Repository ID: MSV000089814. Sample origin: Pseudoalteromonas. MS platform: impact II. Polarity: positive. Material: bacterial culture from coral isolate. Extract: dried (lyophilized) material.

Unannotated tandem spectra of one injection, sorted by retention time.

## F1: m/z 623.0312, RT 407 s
(125.992 10);
(269.938 13);
(287.948 10);
(289.943 16);
(290.928 9);
(291.939 9);
(329.958 9);
(331.954 30);
(351.960 16);
(353.955 9);
(373.965 9);
(393.971 40);
(413.977 20);
(415.972 19);
(455.987 29);
(457.983 11);
(475.993 29);
(477.989 45);
(540.006 72);
(541.008 11);
(558.017 29);
(623.032 100)

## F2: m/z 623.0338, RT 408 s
(125.991 10);
(269.936 13);
(287.948 10);
(289.942 16);
(290.926 13);
(291.940 11);
(329.960 10);
(331.953 30);
(351.959 24);
(353.957 12);
(393.972 54);
(395.967 9);
(413.976 30);
(415.972 24);
(455.986 30);
(457.986 10);
(475.995 38);
(477.988 51);
(540.006 100);
(541.010 11);
(558.016 30);
(623.030 100)

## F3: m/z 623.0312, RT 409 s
(125.991 13);
(269.936 11);
(289.943 17);
(290.927 10);
(291.939 9);
(311.948 9);
(329.959 11);
(331.953 25);
(349.965 11);
(351.959 20);
(353.956 9);
(373.964 11);
(393.970 43);
(413.977 27);
(415.972 20);
(455.988 33);
(475.994 33);
(477.989 45);
(540.006 87);
(541.008 9);
(558.016 29);
(623.032 100)

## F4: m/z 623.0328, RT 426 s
(125.992 14);
(269.938 14);
(287.947 9);
(289.942 15);
(290.929 10);
(291.939 10);
(329.958 9);
(331.954 30);
(351.959 15);
(353.954 8);
(373.966 9);
(393.971 37);
(395.969 9);
(413.978 25);
(415.972 18);
(455.987 23);
(475.996 27);
(477.990 41);
(540.005 69);
(541.009 9);
(558.018 28);
(623.031 100)

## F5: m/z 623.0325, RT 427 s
(125.992 13);
(267.942 7);
(269.936 11);
(287.948 8);
(289.944 17);
(290.928 11);
(291.940 8);
(329.958 7);
(331.954 25);
(351.960 18);
(353.958 8);
(393.971 37);
(413.976 20);
(415.974 18);
(455.988 25);
(457.985 13);
(475.995 27);
(477.990 37);
(540.007 66);
(541.010 8);
(558.018 24);
(623.032 100)

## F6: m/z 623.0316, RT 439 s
(125.991 13);
(269.937 15);
(289.943 19);
(290.928 11);
(291.941 10);
(331.954 31);
(333.950 9);
(351.959 19);
(352.944 9);
(353.956 9);
(373.966 9);
(393.972 50);
(413.978 34);
(415.972 21);
(455.986 28);
(457.981 11);
(475.993 38);
(477.988 45);
(540.005 87);
(541.007 13);
(558.016 30);
(623.031 100)

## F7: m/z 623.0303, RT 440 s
(125.991 12);
(269.937 12);
(287.948 9);
(289.943 16);
(290.928 13);
(291.937 11);
(329.958 9);
(331.954 24);
(333.949 9);
(351.960 19);
(353.955 9);
(393.970 42);
(395.966 9);
(413.976 30);
(415.973 21);
(455.988 29);
(457.983 11);
(475.994 36);
(477.990 42);
(540.006 76);
(558.016 24);
(623.032 100)

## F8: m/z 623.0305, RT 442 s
(125.992 11);
(267.939 8);
(269.936 11);
(287.946 11);
(289.943 15);
(290.928 11);
(311.948 9);
(331.954 23);
(351.960 19);
(353.955 12);
(393.971 43);
(395.966 8);
(413.976 25);
(415.974 17);
(455.989 28);
(457.984 8);
(475.993 32);
(477.989 41);
(540.006 80);
(541.012 12);
(558.017 34);
(623.032 100)

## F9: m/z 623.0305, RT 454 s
(125.992 11);
(269.937 13);
(287.948 6);
(289.943 16);
(290.927 10);
(291.940 8);
(311.946 7);
(331.955 18);
(351.960 19);
(353.956 9);
(393.971 33);
(395.967 8);
(413.977 24);
(415.973 20);
(455.988 25);
(457.988 8);
(475.993 25);
(477.989 38);
(540.006 72);
(541.008 9);
(558.015 25);
(623.031 100)

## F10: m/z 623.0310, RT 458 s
(125.992 11);
(267.941 9);
(269.936 12);
(289.943 14);
(290.929 10);
(291.939 12);
(331.953 24);
(333.949 8);
(351.960 19);
(373.964 11);
(393.970 40);
(395.967 8);
(413.977 26);
(415.971 19);
(455.987 33);
(457.984 9);
(475.994 30);
(477.990 42);
(540.006 74);
(541.009 10);
(558.017 29);
(623.031 100)

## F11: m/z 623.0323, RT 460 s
(125.992 11);
(269.937 15);
(274.932 9);
(287.947 10);
(289.943 21);
(290.928 12);
(291.939 11);
(329.958 10);
(331.954 29);
(351.960 19);
(353.955 10);
(373.963 9);
(393.971 48);
(413.976 24);
(415.972 21);
(455.988 28);
(475.994 35);
(477.989 46);
(540.005 78);
(541.009 12);
(558.016 33);
(623.030 100)

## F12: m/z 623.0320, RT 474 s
(125.991 10);
(269.937 11);
(289.944 16);
(290.926 10);
(291.939 10);
(329.960 8);
(331.954 28);
(333.949 9);
(351.960 17);
(353.956 9);
(373.964 9);
(393.973 42);
(413.976 25);
(415.972 17);
(455.988 30);
(457.987 9);
(475.994 33);
(477.989 41);
(540.006 78);
(541.008 11);
(558.017 26);
(623.030 100)

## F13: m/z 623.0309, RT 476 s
(125.992 8);
(269.937 11);
(274.932 8);
(287.948 7);
(289.942 13);
(290.928 10);
(291.940 8);
(331.953 21);
(333.950 8);
(351.960 17);
(353.957 10);
(393.971 36);
(395.968 8);
(413.979 19);
(415.973 19);
(455.986 21);
(475.994 34);
(477.989 39);
(540.005 70);
(541.009 7);
(558.016 26);
(623.032 100)

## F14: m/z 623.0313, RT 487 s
(125.991 12);
(269.938 16);
(287.948 11);
(289.944 15);
(290.926 10);
(291.939 12);
(329.957 11);
(331.953 30);
(351.960 20);
(353.955 13);
(393.970 48);
(395.968 10);
(413.976 32);
(415.973 21);
(455.986 33);
(457.984 10);
(475.993 38);
(477.988 49);
(540.005 80);
(541.010 10);
(558.017 29);
(623.030 100)

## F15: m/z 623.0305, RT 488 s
(125.991 10);
(269.936 12);
(289.943 12);
(290.926 10);
(291.939 8);
(311.949 8);
(329.958 10);
(331.953 28);
(333.950 9);
(351.961 18);
(353.955 9);
(393.971 34);
(395.968 10);
(413.977 26);
(415.973 19);
(455.987 27);
(475.994 31);
(477.989 42);
(540.006 78);
(541.011 9);
(558.016 26);
(623.031 100)

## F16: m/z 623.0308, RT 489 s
(125.992 12);
(269.938 16);
(289.944 21);
(290.928 10);
(291.940 11);
(311.947 10);
(329.960 11);
(331.954 30);
(333.949 11);
(351.960 20);
(353.958 11);
(393.971 46);
(395.967 10);
(413.978 25);
(415.973 20);
(455.990 33);
(475.993 35);
(477.989 52);
(540.007 86);
(541.010 12);
(558.017 32);
(623.031 100)

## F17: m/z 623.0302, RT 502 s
(125.992 10);
(269.936 15);
(289.943 15);
(290.928 10);
(291.939 9);
(311.948 9);
(329.959 8);
(331.954 26);
(333.950 10);
(351.961 22);
(353.955 10);
(373.963 9);
(393.970 47);
(413.977 26);
(415.972 23);
(455.988 28);
(475.993 34);
(477.990 41);
(540.007 75);
(541.008 12);
(558.018 32);
(623.031 100)

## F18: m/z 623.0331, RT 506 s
(125.992 11);
(269.936 13);
(287.947 9);
(289.944 16);
(290.928 10);
(291.938 10);
(311.946 8);
(329.958 9);
(331.954 26);
(351.961 19);
(352.948 9);
(393.971 46);
(413.976 22);
(415.972 19);
(455.987 29);
(457.986 9);
(475.994 33);
(477.988 38);
(540.005 75);
(541.011 12);
(558.017 30);
(623.030 100)

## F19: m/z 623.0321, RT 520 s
(125.991 9);
(186.964 8);
(269.938 11);
(287.947 8);
(289.943 17);
(290.929 10);
(291.939 9);
(311.948 9);
(331.954 28);
(351.960 16);
(393.970 47);
(395.967 8);
(413.975 23);
(415.973 19);
(455.988 23);
(457.983 9);
(475.994 30);
(477.989 43);
(540.005 90);
(541.005 9);
(558.017 29);
(623.030 100)

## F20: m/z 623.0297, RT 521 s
(125.991 11);
(269.937 13);
(287.950 11);
(289.942 20);
(290.928 11);
(291.940 11);
(311.948 11);
(331.954 26);
(333.950 8);
(349.965 8);
(351.959 19);
(353.955 12);
(393.971 41);
(413.978 23);
(415.972 26);
(455.988 26);
(457.983 9);
(475.992 36);
(477.989 43);
(540.005 85);
(558.016 29);
(623.030 100)

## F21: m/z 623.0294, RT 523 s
(269.935 12);
(274.931 8);
(287.948 8);
(289.943 17);
(290.928 13);
(291.939 8);
(329.959 9);
(331.954 25);
(333.949 10);
(351.959 14);
(353.956 9);
(393.970 35);
(413.977 23);
(415.973 22);
(455.989 26);
(457.984 8);
(475.993 28);
(477.990 44);
(540.006 73);
(541.010 9);
(558.016 31);
(623.032 100)

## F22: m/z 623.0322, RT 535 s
(125.991 11);
(267.941 9);
(269.936 13);
(289.944 18);
(290.927 10);
(291.941 11);
(311.946 11);
(331.954 30);
(333.949 9);
(351.960 19);
(353.956 10);
(391.977 8);
(393.970 48);
(413.977 25);
(415.972 19);
(455.985 26);
(475.994 31);
(477.989 44);
(540.006 75);
(541.007 10);
(558.018 29);
(623.032 100)

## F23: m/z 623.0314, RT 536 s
(125.992 12);
(269.936 15);
(287.949 9);
(289.944 21);
(290.926 12);
(291.940 11);
(329.958 9);
(331.953 30);
(351.960 21);
(353.957 9);
(393.970 43);
(395.965 8);
(413.977 23);
(415.972 19);
(455.988 27);
(457.984 9);
(475.993 32);
(477.990 43);
(540.005 69);
(541.008 8);
(558.017 32);
(623.030 100)

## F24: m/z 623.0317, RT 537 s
(125.992 13);
(269.937 13);
(274.932 13);
(287.950 13);
(289.944 22);
(290.928 16);
(291.938 14);
(331.954 42);
(333.949 15);
(351.960 24);
(353.956 14);
(373.966 13);
(393.971 51);
(413.977 30);
(415.972 27);
(455.988 39);
(475.993 41);
(477.989 55);
(540.006 100);
(541.011 13);
(558.017 36);
(623.031 100)

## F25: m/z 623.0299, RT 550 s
(125.992 13);
(269.936 11);
(287.948 12);
(289.944 18);
(290.927 11);
(291.938 12);
(329.958 10);
(331.953 36);
(333.949 10);
(351.960 22);
(353.956 10);
(393.970 47);
(413.977 33);
(415.973 23);
(455.989 30);
(457.982 14);
(475.994 32);
(477.989 45);
(540.006 88);
(541.007 13);
(558.016 36);
(623.031 100)

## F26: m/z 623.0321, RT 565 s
(125.991 15);
(269.938 13);
(287.947 9);
(289.943 23);
(290.928 13);
(291.939 9);
(329.958 9);
(331.955 33);
(333.951 13);
(351.960 19);
(353.956 8);
(373.963 9);
(393.970 40);
(413.977 29);
(415.974 19);
(455.988 33);
(475.994 34);
(477.990 39);
(540.006 84);
(541.009 9);
(558.015 30);
(623.031 100)

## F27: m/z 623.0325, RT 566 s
(125.991 15);
(269.937 14);
(287.948 11);
(289.943 21);
(290.928 15);
(291.939 13);
(329.958 10);
(331.955 37);
(333.949 11);
(349.964 11);
(351.961 21);
(353.957 12);
(393.970 53);
(413.975 32);
(415.973 23);
(455.989 40);
(475.994 39);
(477.988 54);
(540.007 98);
(541.013 10);
(558.018 30);
(623.032 100)

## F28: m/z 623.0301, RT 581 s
(125.991 14);
(269.938 15);
(287.948 10);
(289.942 21);
(290.925 9);
(291.940 10);
(329.959 9);
(331.955 26);
(333.950 9);
(351.960 23);
(352.948 8);
(373.966 9);
(393.969 39);
(413.977 24);
(415.972 22);
(455.988 28);
(475.994 30);
(477.990 46);
(540.006 74);
(541.009 9);
(558.016 29);
(623.031 100)

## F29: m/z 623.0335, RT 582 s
(125.990 9);
(269.937 14);
(289.942 17);
(290.928 11);
(329.958 9);
(331.955 26);
(333.950 10);
(351.959 15);
(353.955 9);
(373.964 9);
(393.970 43);
(395.967 8);
(413.977 26);
(415.973 21);
(455.986 26);
(457.983 8);
(475.993 32);
(477.989 45);
(540.006 83);
(541.011 10);
(558.017 30);
(623.031 100)

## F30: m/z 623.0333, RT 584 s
(125.992 13);
(269.938 13);
(289.944 18);
(290.927 10);
(311.949 9);
(329.958 8);
(331.953 29);
(333.948 9);
(351.960 21);
(353.956 11);
(393.970 33);
(413.976 27);
(415.972 15);
(455.987 32);
(457.984 10);
(475.994 32);
(477.989 46);
(478.989 9);
(540.007 73);
(541.009 12);
(558.018 26);
(623.032 100)

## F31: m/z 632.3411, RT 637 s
(98.984 8);
(228.269 14);
(298.274 37);
(299.278 7);
(316.285 100);
(317.289 18);
(378.241 5);
(452.277 9);
(470.287 21);
(471.291 4)

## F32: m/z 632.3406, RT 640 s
(98.984 7);
(228.269 13);
(298.275 40);
(299.278 7);
(316.285 100);
(317.289 19);
(378.241 7);
(452.277 9);
(470.288 21)

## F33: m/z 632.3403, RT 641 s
(98.984 6);
(228.268 14);
(298.274 40);
(299.277 8);
(316.285 100);
(317.288 20);
(378.240 7);
(452.277 9);
(470.288 21);
(471.290 4)

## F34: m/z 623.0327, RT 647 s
(125.992 12);
(269.937 12);
(289.942 18);
(290.927 9);
(291.939 10);
(309.952 8);
(311.947 9);
(331.955 26);
(333.949 9);
(351.960 17);
(353.955 13);
(373.965 10);
(393.971 41);
(413.977 24);
(415.974 24);
(455.988 26);
(475.994 27);
(477.990 43);
(540.006 80);
(541.009 9);
(558.016 27);
(623.031 100)

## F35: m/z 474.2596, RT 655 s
(195.003 100);
(280.263 20);
(281.264 5);
(474.259 53)

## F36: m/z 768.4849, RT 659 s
(280.264 100);
(281.268 16);
(299.205 6);
(317.214 5);
(452.276 13)

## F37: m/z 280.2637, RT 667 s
(98.060 17);
(109.065 5);
(280.263 100)

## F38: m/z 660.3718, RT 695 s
(98.984 7);
(256.301 13);
(326.306 39);
(327.309 7);
(341.212 5);
(344.317 100);
(345.320 19);
(406.272 5);
(480.309 9);
(498.319 21);
(499.322 5)

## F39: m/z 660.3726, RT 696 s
(98.984 6);
(256.300 15);
(326.305 37);
(327.309 8);
(341.212 11);
(344.316 100);
(345.320 20);
(406.271 6);
(480.308 8);
(498.318 23);
(499.322 5)

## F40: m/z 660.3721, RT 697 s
(98.984 7);
(256.300 16);
(326.306 38);
(327.309 8);
(341.212 23);
(344.316 100);
(345.319 19);
(406.272 6);
(480.308 8);
(498.318 24);
(499.323 5)

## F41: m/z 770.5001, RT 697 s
(282.279 4);
(311.258 100);
(312.262 18);
(452.277 44);
(453.281 9)

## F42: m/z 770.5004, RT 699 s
(311.258 100);
(312.262 19);
(452.277 44);
(453.280 10)

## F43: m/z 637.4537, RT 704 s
(273.226 5);
(301.220 100);
(302.224 18);
(303.220 4);
(319.230 66);
(320.235 11)

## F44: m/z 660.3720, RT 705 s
(256.300 6);
(326.306 18);
(341.212 100);
(342.216 20);
(343.212 6);
(344.316 48);
(345.320 9);
(498.318 11)

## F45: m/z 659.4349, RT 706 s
(256.301 4);
(326.306 13);
(341.212 100);
(342.216 17);
(343.212 4);
(344.316 32);
(345.320 6);
(498.320 7)

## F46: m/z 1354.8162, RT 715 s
(311.258 8);
(434.267 7);
(452.277 100);
(453.281 22);
(903.546 18);
(904.547 8);
(1354.813 14)

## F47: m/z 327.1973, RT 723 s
(81.070 2);
(83.086 4);
(95.085 4);
(325.275 16);
(327.197 100)

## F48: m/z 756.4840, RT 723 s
(155.012 5);
(280.264 5);
(311.259 80);
(312.262 18);
(434.266 5);
(452.277 100);
(453.280 19)

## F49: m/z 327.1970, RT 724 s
(325.275 19);
(327.197 100)

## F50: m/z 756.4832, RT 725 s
(155.010 4);
(216.063 6);
(280.265 6);
(311.259 73);
(312.262 15);
(434.265 5);
(452.278 100);
(453.280 21)

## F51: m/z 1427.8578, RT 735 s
(325.274 100);
(326.278 21);
(466.293 48);
(467.296 10);
(931.576 34);
(932.579 16);
(933.583 5);
(1427.853 4)

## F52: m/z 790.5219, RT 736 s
(325.274 100);
(326.278 23);
(466.293 45);
(467.296 10)

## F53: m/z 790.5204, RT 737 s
(325.274 100);
(326.278 20);
(466.292 41);
(467.296 9)

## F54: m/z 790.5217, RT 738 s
(325.274 100);
(326.278 19);
(466.292 43);
(467.295 10)

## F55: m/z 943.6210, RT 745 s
(294.279 5);
(325.274 74);
(326.277 16);
(466.293 100);
(467.296 24)

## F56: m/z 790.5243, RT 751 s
(155.011 6);
(216.064 5);
(294.281 5);
(307.228 5);
(325.274 74);
(326.278 14);
(448.284 4);
(466.293 100);
(467.296 23);
(468.298 4)

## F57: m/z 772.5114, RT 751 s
(165.128 7);
(307.227 100);
(308.230 18);
(325.274 5);
(466.293 14)

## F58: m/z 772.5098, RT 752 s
(165.128 7);
(307.227 100);
(308.231 18);
(325.274 4);
(466.293 14)

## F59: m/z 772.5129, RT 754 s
(165.128 6);
(307.227 100);
(308.231 20);
(466.293 15);
(467.296 4)

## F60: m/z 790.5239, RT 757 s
(155.012 5);
(216.063 4);
(294.279 6);
(307.228 17);
(325.274 75);
(326.278 16);
(448.284 5);
(466.292 100);
(467.295 22)
